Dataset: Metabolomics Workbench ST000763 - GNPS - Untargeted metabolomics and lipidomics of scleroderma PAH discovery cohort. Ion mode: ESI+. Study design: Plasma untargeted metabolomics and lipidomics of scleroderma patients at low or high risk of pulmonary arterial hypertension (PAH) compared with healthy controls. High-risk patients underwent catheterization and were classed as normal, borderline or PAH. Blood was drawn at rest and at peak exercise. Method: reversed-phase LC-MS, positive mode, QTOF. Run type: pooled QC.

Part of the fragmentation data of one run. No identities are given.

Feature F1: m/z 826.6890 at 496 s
Product m/z	abundance
184.0733	37
654.6145	14
778.6054	33
815.7010	100

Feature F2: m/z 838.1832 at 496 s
Product m/z	abundance
614.6266	2
654.6173	66
655.6187	12
778.6084	100
779.6102	26
838.1813	20

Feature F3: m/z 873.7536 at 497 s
Product m/z	abundance
184.0735	15
815.6993	100
873.7528	18

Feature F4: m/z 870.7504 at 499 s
Product m/z	abundance
59.0634	2
184.0734	2
264.2683	2
614.6199	1
632.6323	5
783.5719	1
794.6873	12
812.6137	9
812.6957	4
837.6814	2
838.6916	2
839.6869	1
852.7252	1
870.7501	100

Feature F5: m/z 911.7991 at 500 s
Product m/z	abundance
184.0732	3
264.2689	10
493.3746	2
614.6227	10
632.6330	45
650.6395	6
794.6873	100
812.6943	54
852.6729	3
853.6862	46
911.7975	62

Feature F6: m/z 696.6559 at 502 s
Product m/z	abundance
74.0987	5
100.1131	9
264.2703	4
265.2737	2
369.3517	12
579.5321	10
580.5339	3
581.5417	100
604.6019	2
605.6057	15
623.6155	6
633.6261	5
679.5206	3
696.6475	55

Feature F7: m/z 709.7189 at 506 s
Product m/z	abundance
59.0642	1
88.1133	22
236.2375	8
264.2720	2
586.5911	5
592.5936	1
592.6068	1
604.6023	41
610.6198	5
622.6136	20
707.4647	2
709.7137	100

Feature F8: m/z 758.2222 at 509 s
Product m/z	abundance
147.0651	2
184.0727	4
207.0312	1
221.0850	3
266.9992	1
281.0508	15
326.9682	2
341.0191	7
355.0685	5
415.0373	5
429.0904	8
503.1067	12
741.1874	1
758.2206	100

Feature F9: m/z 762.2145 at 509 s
Product m/z	abundance
184.0738	7
278.2836	3
281.0539	3
282.0563	2
283.0485	5
343.0051	2
357.0677	2
417.0466	2
431.0831	2
505.1039	4
506.1008	3
644.6359	11
662.6447	5
762.2138	100

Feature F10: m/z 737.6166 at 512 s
Product m/z	abundance
88.1133	38
264.2615	8
278.2814	8
279.2869	8
432.2836	7
579.5347	38
602.6188	12
619.6224	24
620.6266	79
632.6305	59
637.6248	14
638.6389	55
650.6476	100
702.5790	33

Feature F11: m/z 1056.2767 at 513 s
Product m/z	abundance
221.0853	1
223.0649	1
267.0008	1
281.0542	3
297.0804	1
341.0179	4
355.0696	11
371.1010	14
415.0312	1
429.0916	5
445.1204	8
503.1070	2
519.1384	2
1056.2750	100

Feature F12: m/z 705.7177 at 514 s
Product m/z	abundance
184.0737	17
185.0743	3
266.2816	6
335.2108	5
367.3388	4
369.3519	7
588.6140	18
606.6212	100
645.5729	7
646.6197	4
647.6061	4
670.5800	5
690.6454	4
705.7269	66

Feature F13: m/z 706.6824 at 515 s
Product m/z	abundance
59.0639	9
333.2788	7
385.3469	28
407.3202	8
409.3275	10
411.3464	18
433.3318	13
547.4719	5
573.4893	10
607.6256	7
629.5329	5
671.5656	8
689.5732	14
706.6798	100

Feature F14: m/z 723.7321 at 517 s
Product m/z	abundance
88.1133	29
250.2529	2
264.2686	10
282.2798	1
369.3528	4
370.3568	6
588.6087	1
600.6093	4
606.6200	3
618.6194	59
624.6276	13
636.6302	26
688.5796	1
723.7335	100

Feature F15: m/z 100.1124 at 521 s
Product m/z	abundance
53.0415	4
55.0578	100
83.0878	76
100.1140	66

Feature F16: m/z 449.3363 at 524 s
Product m/z	abundance
59.0630	55
350.3498	10
366.2126	3
389.0341	2
410.3404	2
428.8498	1
449.3383	100

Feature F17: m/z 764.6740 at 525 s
Product m/z	abundance
83.0870	1
88.1136	1
100.1128	14
102.1296	1
184.0738	1
579.5368	6
623.5164	1
629.6318	1
647.6609	1
664.6593	1
665.6657	3
762.2346	1
764.6773	100

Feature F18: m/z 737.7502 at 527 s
Product m/z	abundance
88.1136	26
264.2686	7
282.2778	1
284.2936	1
579.5414	2
602.6226	1
614.6229	3
620.6347	21
632.6336	41
638.6457	47
650.6459	15
702.5799	2
737.7496	100

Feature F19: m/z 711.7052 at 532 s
Product m/z	abundance
59.0638	10
265.2717	2
342.2117	2
436.3488	2
578.5156	2
633.6334	3
634.6234	4
634.6473	8
635.6346	3
638.6365	2
650.6393	2
652.6409	6
652.6820	2
711.7090	100

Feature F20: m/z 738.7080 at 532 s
Product m/z	abundance
88.1129	63
89.1164	7
264.2691	13
265.2719	8
580.5393	3
615.6245	8
632.6331	13
633.6372	100
639.6450	11
650.6465	4
651.6490	39
656.6429	3
694.6130	2
703.5724	4

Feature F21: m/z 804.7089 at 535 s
Product m/z	abundance
88.0772	4
88.1133	24
184.0729	100
413.2684	15
414.2698	16
493.4219	5
573.4866	10
601.5181	18
621.4853	17
745.4816	17

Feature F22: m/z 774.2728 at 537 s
Product m/z	abundance
147.0658	4
184.0756	11
221.0866	14
223.0847	4
281.0571	5
283.0508	4
295.0999	10
296.1003	4
297.0993	8
369.1245	9
370.1225	7
371.1253	6
757.2544	7
774.2728	100

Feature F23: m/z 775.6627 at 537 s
Product m/z	abundance
59.0631	15
184.0738	29
185.0762	7
262.2500	17
290.2899	7
445.2083	16
640.6368	19
658.6493	100
674.6248	7
674.6500	18
676.6619	35
715.4519	78
715.5560	6
732.5023	11

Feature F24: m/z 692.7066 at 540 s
Product m/z	abundance
59.0640	8
88.1147	6
291.1127	6
292.1187	7
347.1791	25
348.1788	13
403.2413	17
404.2436	17
460.3088	13
577.5126	15
674.6575	8
686.6422	12
690.2852	6
692.7090	100

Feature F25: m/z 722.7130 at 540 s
Product m/z	abundance
59.0629	11
423.3494	4
425.3656	9
437.3645	2
463.3799	4
477.3947	3
491.4153	2
547.4724	3
561.4863	4
575.5049	3
607.5693	2
623.6605	5
646.6487	3
722.7161	100

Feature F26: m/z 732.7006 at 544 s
Product m/z	abundance
88.1135	14
184.0731	11
369.3553	3
370.3568	6
371.3594	4
435.3841	1
645.5878	3
645.6370	1
697.5677	1
697.5956	3
715.6107	3
730.3276	2
730.3714	1
732.7016	100

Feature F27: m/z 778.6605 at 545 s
Product m/z	abundance
88.1123	3
221.0464	11
237.0410	2
461.2927	2
473.3311	21
489.3365	2
660.6617	2
661.6696	5
679.6812	4
725.6129	6
731.5728	2
743.6219	72
761.6329	8
778.6627	100

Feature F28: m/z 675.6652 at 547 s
Product m/z	abundance
360.3528	27
640.6284	100
658.6411	3
675.6663	10

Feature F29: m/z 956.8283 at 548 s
Product m/z	abundance
88.1130	2
429.3747	6
445.3730	1
603.5344	5
611.4658	1
621.4876	2
645.4872	5
647.5029	12
896.5429	1
898.7417	1
921.6823	1
921.7623	2
939.7062	6
956.8189	100

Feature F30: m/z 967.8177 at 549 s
Product m/z	abundance
184.0725	12
685.5804	1
711.5731	1
880.7170	6
904.7281	1
907.5869	1
909.7573	1
932.7630	1
949.8259	2
967.8192	100

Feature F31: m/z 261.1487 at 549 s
Product m/z	abundance
98.9760	100
99.9797	26
140.0014	33
141.0042	30
158.9970	20
159.0271	6
159.0352	44
160.0349	25
177.0829	27
201.0317	27
201.0600	39
201.0940	13

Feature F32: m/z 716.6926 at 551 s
Product m/z	abundance
59.0633	25
639.6323	1
714.4155	1
716.6940	100

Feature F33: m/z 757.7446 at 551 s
Product m/z	abundance
55.0575	2
83.0870	5
100.1133	71
337.2405	3
338.2458	2
697.5858	10
755.3181	2
757.7433	100

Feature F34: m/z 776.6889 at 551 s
Product m/z	abundance
88.1108	9
100.1099	9
118.0842	11
184.0713	30
360.3570	12
523.4657	8
577.5187	58
640.6355	100
675.6669	51
680.6038	17
716.4577	13
716.4706	13
716.5605	24
758.5790	9

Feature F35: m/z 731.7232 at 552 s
Product m/z	abundance
74.0975	24
125.0030	1
184.0731	17
236.2438	1
264.2604	1
264.2695	1
339.2791	1
369.3681	1
370.3548	1
640.6337	2
671.6210	1
713.6813	1
731.7272	100

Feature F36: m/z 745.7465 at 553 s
Product m/z	abundance
70.0670	2
88.0771	48
88.1142	100
184.0749	5
604.5330	2
646.5955	3
687.5644	5
687.5980	2

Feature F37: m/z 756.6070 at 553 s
Product m/z	abundance
100.1133	5
184.0753	3
337.2423	15
369.3550	1
397.3023	2
416.3181	1
636.5539	1
696.5872	27
754.1700	1
756.6069	100

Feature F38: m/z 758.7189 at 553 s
Product m/z	abundance
83.0872	3
100.1134	44
101.1166	7
184.0741	100
698.5992	3

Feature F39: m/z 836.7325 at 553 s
Product m/z	abundance
184.0744	15
523.4669	10
537.4510	20
541.4304	8
549.4888	14
551.5045	14
563.4664	35
577.5197	11
591.5001	14
597.4874	11
776.6420	13
777.5894	12
819.7119	11
836.7319	100

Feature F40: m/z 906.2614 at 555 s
Product m/z	abundance
147.0652	1
207.0323	1
221.0842	3
266.9992	1
281.0515	4
295.1026	1
341.0185	5
355.0706	13
400.9850	1
415.0401	1
429.0890	18
503.1074	2
889.2399	1
906.2612	100

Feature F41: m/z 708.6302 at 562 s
Product m/z	abundance
59.0647	1
88.1141	3
243.2148	1
277.2129	3
295.2260	10
369.3539	42
411.3579	4
593.5172	2
607.4061	3
663.5610	3
663.5874	4
673.6073	2
691.5929	3
708.6262	100

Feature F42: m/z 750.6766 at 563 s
Product m/z	abundance
88.1136	12
451.3777	5
453.3946	5
477.3968	4
479.4136	2
491.4122	3
493.4285	4
505.4298	1
549.4877	5
561.4866	3
563.5029	1
575.5063	2
589.5208	2
750.6686	100

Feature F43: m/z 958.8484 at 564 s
Product m/z	abundance
88.0775	7
88.1127	32
100.1134	7
605.5543	12
613.4892	21
637.4873	9
647.5041	100
649.5181	79
821.4830	9
851.5220	11
881.5394	8
881.5838	7
923.7729	7
941.7245	46

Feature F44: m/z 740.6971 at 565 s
Product m/z	abundance
439.3780	34
440.3805	96
441.3847	71
466.3964	38
467.4009	44
468.4137	25
469.4147	26
493.4223	21
494.4275	62
495.4316	86
522.4558	74
523.4638	100
550.4914	50
551.4958	90

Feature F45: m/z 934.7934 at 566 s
Product m/z	abundance
88.1125	3
337.2744	7
339.2895	3
613.4828	11
615.4988	3
621.4865	4
623.5042	100
625.5175	20
899.7085	2
917.7247	30

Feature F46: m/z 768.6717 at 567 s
Product m/z	abundance
151.0742	30
184.0723	100
191.1090	22
469.4109	25
495.4276	18
523.4611	17
549.4816	14
550.4720	15
551.4899	16
579.5276	18
627.5333	56
750.7231	35
751.6375	99
766.1674	15

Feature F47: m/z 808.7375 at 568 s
Product m/z	abundance
88.0768	5
88.1134	20
100.1136	3
184.0729	6
495.4400	1
523.4720	2
549.4868	3
551.5026	3
577.5171	11
603.5345	1
625.5156	3
749.5054	5
773.6126	1
808.7266	100

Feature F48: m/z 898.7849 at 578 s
Product m/z	abundance
83.0869	6
100.1134	100
587.5032	7
589.5184	10
618.4607	6
620.4701	10
811.6006	5
881.7075	7
895.8172	5
895.9128	5

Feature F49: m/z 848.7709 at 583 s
Product m/z	abundance
83.0868	2
100.1134	21
537.4866	2
551.5050	1
568.4398	1
570.4595	1
620.4755	1
761.5845	1
831.7963	1
846.0434	1
848.7622	100

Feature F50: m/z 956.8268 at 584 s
Product m/z	abundance
88.1135	2
100.1134	1
609.4832	1
623.5168	1
635.5004	2
798.6743	3
821.6439	1
873.6784	1
874.7018	20
898.6971	2
898.7238	1
939.7385	1
939.8523	1
956.8195	100

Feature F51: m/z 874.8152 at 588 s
Product m/z	abundance
74.0981	11
83.0864	7
100.1134	100
563.5006	6
575.5060	6
577.5216	4
594.4535	5
595.4716	6
596.4740	7
598.4871	5
618.4568	7
787.5981	6
871.8914	7
871.9725	4

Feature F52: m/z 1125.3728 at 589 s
Product m/z	abundance
88.1128	22
89.1224	2
900.7090	1
949.7303	6
958.6833	1
1125.3705	100

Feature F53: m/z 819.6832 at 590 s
Product m/z	abundance
519.4430	34
520.4461	55
521.4577	66
522.4608	100
545.4574	32
546.4616	60
547.4727	27
548.4771	52
573.4894	25
574.4927	56
575.5048	24
576.5086	44
602.5243	57
802.7025	34

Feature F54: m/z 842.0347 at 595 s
Product m/z	abundance
88.1133	25
89.1200	21
102.1303	5
552.5118	55
554.5122	23
578.8477	36
740.9998	20
742.0317	50
742.9811	24
743.0123	100
743.0791	10

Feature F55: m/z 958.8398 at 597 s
Product m/z	abundance
88.1142	3
599.5056	6
611.5062	3
625.5182	4
637.5146	7
875.7013	5
876.7121	100
900.7159	12
941.7217	2
941.7718	7

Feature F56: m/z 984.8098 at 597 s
Product m/z	abundance
88.0748	4
88.1137	21
100.1117	3
102.1293	4
132.1389	7
603.5330	2
622.4814	4
625.5286	4
899.7078	41
902.6897	11
902.7249	100
925.6442	3
926.7294	60
981.6894	3

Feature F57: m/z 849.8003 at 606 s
Product m/z	abundance
548.4752	29
549.4803	58
550.4867	86
551.4944	100
552.4971	74
574.4918	36
575.4946	75
576.4995	87
577.5091	66
578.5125	54
602.5212	22
603.5255	47
604.5291	45
832.7373	35

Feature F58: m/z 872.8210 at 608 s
Product m/z	abundance
245.2257	5
261.2208	8
263.2356	13
313.2731	8
337.2728	7
573.4837	49
575.4993	100
577.0733	6
577.5126	32
599.4989	89
601.5128	43
837.7310	17
855.7383	96
869.9815	7

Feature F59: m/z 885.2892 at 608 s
Product m/z	abundance
264.2690	10
563.4991	38
564.5014	24
580.8317	45
581.8403	26
599.4985	13
611.5021	12
612.8823	23
613.8821	10
866.8288	49
867.7392	14
867.8391	14
877.7200	15
885.2922	100

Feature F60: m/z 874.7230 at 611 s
Product m/z	abundance
573.4871	16
574.4907	48
575.4980	74
576.5063	77
577.5118	98
578.5224	71
579.5258	74
599.5044	23
600.5072	81
601.5109	100
602.5228	15
603.5267	17
839.7406	14
857.7513	84

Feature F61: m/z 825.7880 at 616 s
Product m/z	abundance
523.4683	18
524.4762	47
525.4809	73
526.4820	54
549.4863	10
550.4910	52
551.4955	100
552.5002	94
553.5099	20
554.5139	16
577.5193	6
578.5231	30
579.5253	48
580.5283	55

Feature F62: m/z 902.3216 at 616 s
Product m/z	abundance
577.5146	22
578.5220	63
579.5234	100
580.5276	73
597.8636	53
600.5031	18
601.5131	26
602.5183	24
613.8924	24
627.5234	26
628.5253	20
884.7830	39
885.7665	16
902.3221	98

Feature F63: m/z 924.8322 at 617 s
Product m/z	abundance
287.2377	7
295.2430	6
313.2569	22
339.2906	16
575.5042	37
577.5188	81
601.5201	32
603.5341	79
625.5189	98
627.5358	33
651.5345	91
889.7656	9
907.7751	100
921.8409	5

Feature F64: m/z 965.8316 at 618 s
Product m/z	abundance
59.0625	4
880.7425	15
905.6614	1
929.6948	1
948.7874	1
948.8408	1
965.8282	100

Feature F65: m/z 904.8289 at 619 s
Product m/z	abundance
74.0983	1
601.5164	1
602.5187	3
603.5251	8
604.5287	12
605.5339	11
606.5432	5
607.5477	3
647.5086	1
886.8585	1
887.7870	3
904.8172	100

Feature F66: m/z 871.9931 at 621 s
Product m/z	abundance
537.4743	91
550.4989	100
574.6017	37
575.4969	49
576.5007	25
588.5922	41
598.4948	79
598.5176	25
600.5065	63
600.6033	33
615.6320	42
784.5609	29
784.5912	29
854.8193	60

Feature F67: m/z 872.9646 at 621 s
Product m/z	abundance
261.2216	3
263.2368	3
313.2710	3
551.5002	3
573.4869	26
575.5042	100
577.5175	25
599.5044	66
601.5208	17
837.7384	3
855.7424	35

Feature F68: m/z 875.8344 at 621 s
Product m/z	abundance
263.2379	8
313.2748	4
574.4922	4
575.5022	70
576.5056	91
577.5170	68
578.5204	86
601.5176	69
602.5214	100
603.5372	10
604.5355	22
840.7527	8
858.7620	48
872.9919	6

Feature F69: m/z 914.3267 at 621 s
Product m/z	abundance
608.8583	5
609.8665	42
610.8732	47
611.8791	38
612.8861	22
613.8890	9
614.8975	1
914.3257	100

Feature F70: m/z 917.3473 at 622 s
Product m/z	abundance
611.8809	17
612.8852	96
613.8922	72
614.8969	12
917.3447	100

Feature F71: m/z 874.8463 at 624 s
Product m/z	abundance
263.2372	7
265.2526	3
313.2741	8
339.2900	7
551.5037	12
573.4874	21
575.5020	93
577.5170	97
579.5331	21
601.5173	100
603.5336	31
839.7502	6
857.7595	28
871.9902	4

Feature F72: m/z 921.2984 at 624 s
Product m/z	abundance
100.1153	1
102.1268	1
579.5012	1
611.9106	2
613.8920	4
614.8594	1
614.8948	10
615.8975	21
616.8964	15
633.8643	1
634.8709	1
902.8717	1
918.4240	1
921.2927	100

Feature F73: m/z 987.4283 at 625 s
Product m/z	abundance
88.0764	1
88.1129	9
102.1277	2
103.1287	1
116.1421	1
589.5352	1
874.3448	1
905.7527	30
929.7435	1
929.7628	1
982.7798	1
987.4155	100

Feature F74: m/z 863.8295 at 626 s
Product m/z	abundance
562.4904	13
563.5037	55
564.5065	100
565.5187	33
566.5220	59
575.5031	28
576.5074	58
577.5186	27
578.5218	53
589.5189	46
590.5223	98
592.5381	14
603.5337	18
604.5378	41

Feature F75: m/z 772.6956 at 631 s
Product m/z	abundance
83.0844	1
83.0918	1
100.1133	22
184.0721	8
343.1967	6
344.1923	1
344.2084	1
369.3542	2
370.3471	3
772.6932	100

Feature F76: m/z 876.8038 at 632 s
Product m/z	abundance
239.2370	3
265.2522	6
313.2739	3
339.2896	3
575.5004	34
577.5154	100
578.5253	3
579.0935	5
579.5286	31
603.5310	88
605.5413	11
859.7723	16
873.9989	5
876.7968	58

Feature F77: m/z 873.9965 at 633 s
Product m/z	abundance
369.3548	14
573.4804	11
574.4843	31
574.5851	22
575.5038	62
576.5078	100
577.5079	12
591.5380	12
599.5010	39
600.5083	86
602.5191	19
758.5830	12
856.7463	47
856.8516	17

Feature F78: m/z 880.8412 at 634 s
Product m/z	abundance
550.4911	5
576.5073	6
577.5126	19
578.5148	44
579.5245	88
580.5267	100
581.5345	66
582.5482	17
583.5449	10
604.5367	14
605.5410	44
606.5446	69
607.5468	49
863.7885	7

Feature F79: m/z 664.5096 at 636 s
Product m/z	abundance
147.1160	4
161.1343	3
189.1688	3
233.2289	4
257.2281	2
259.2444	3
367.3398	6
369.3518	100
377.2597	3
495.2453	2
496.2676	6
608.3830	5
629.5271	14
647.5767	6

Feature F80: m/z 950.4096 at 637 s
Product m/z	abundance
612.8871	3
613.8927	21
614.8817	1
644.9199	1
644.9420	4
645.9445	53
646.9511	4
651.5544	1
907.7834	3
950.4080	100

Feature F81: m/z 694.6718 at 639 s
Product m/z	abundance
147.1167	2
161.1328	3
369.3522	44
370.3558	100
371.3594	66
579.5349	26

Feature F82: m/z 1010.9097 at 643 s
Product m/z	abundance
100.1126	5
577.5258	1
579.5458	1
605.5455	1
639.4943	1
640.5012	3
641.5089	1
642.5063	2
668.5222	2
883.7675	1
909.7867	14
950.7171	1
993.8412	1
1010.9066	100

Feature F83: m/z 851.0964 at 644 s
Product m/z	abundance
549.4893	4
551.5060	60
576.5079	3
577.5168	100

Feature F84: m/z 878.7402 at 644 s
Product m/z	abundance
239.2368	3
265.2526	4
267.2682	2
341.3047	2
551.5027	5
577.5163	94
579.5318	99
605.5474	100
607.5613	4
861.7907	7
876.0057	4

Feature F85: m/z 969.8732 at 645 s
Product m/z	abundance
599.4987	4
602.5282	5
605.5529	3
648.5859	3
668.5646	3
670.5774	3
671.6006	7
672.5942	9
884.7695	19
909.7861	25
911.8008	21
952.8333	11
952.8796	4
969.8644	100

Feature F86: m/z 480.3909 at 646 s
Product m/z	abundance
88.0851	3
88.1128	75
89.1182	29
90.1215	2
102.1319	2
116.1512	4
127.0921	3
207.0311	2
339.2887	20
379.2040	5
480.3954	100

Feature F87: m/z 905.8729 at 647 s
Product m/z	abundance
575.5015	3
576.5074	6
577.5187	4
578.5228	7
603.5342	56
604.5369	89
605.5495	63
606.5521	100
607.5663	16
608.5688	29
631.5646	6
632.5693	14
888.8090	7
902.9332	3

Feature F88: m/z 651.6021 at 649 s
Product m/z	abundance
81.0708	3
161.1315	1
189.1631	2
203.1790	1
243.2094	2
257.2260	1
287.2766	2
301.2949	1
349.3099	2
363.3268	22
369.3512	36
375.3260	4
389.3419	1
651.6055	100

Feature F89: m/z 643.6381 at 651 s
Product m/z	abundance
147.1156	2
161.1326	3
243.2097	2
369.3520	63
370.3549	100

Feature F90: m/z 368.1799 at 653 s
Product m/z	abundance
88.1179	93
102.1287	100

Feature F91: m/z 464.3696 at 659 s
Product m/z	abundance
74.0987	100
88.1150	13
165.0467	3
341.0183	6
431.0820	16
447.0829	2
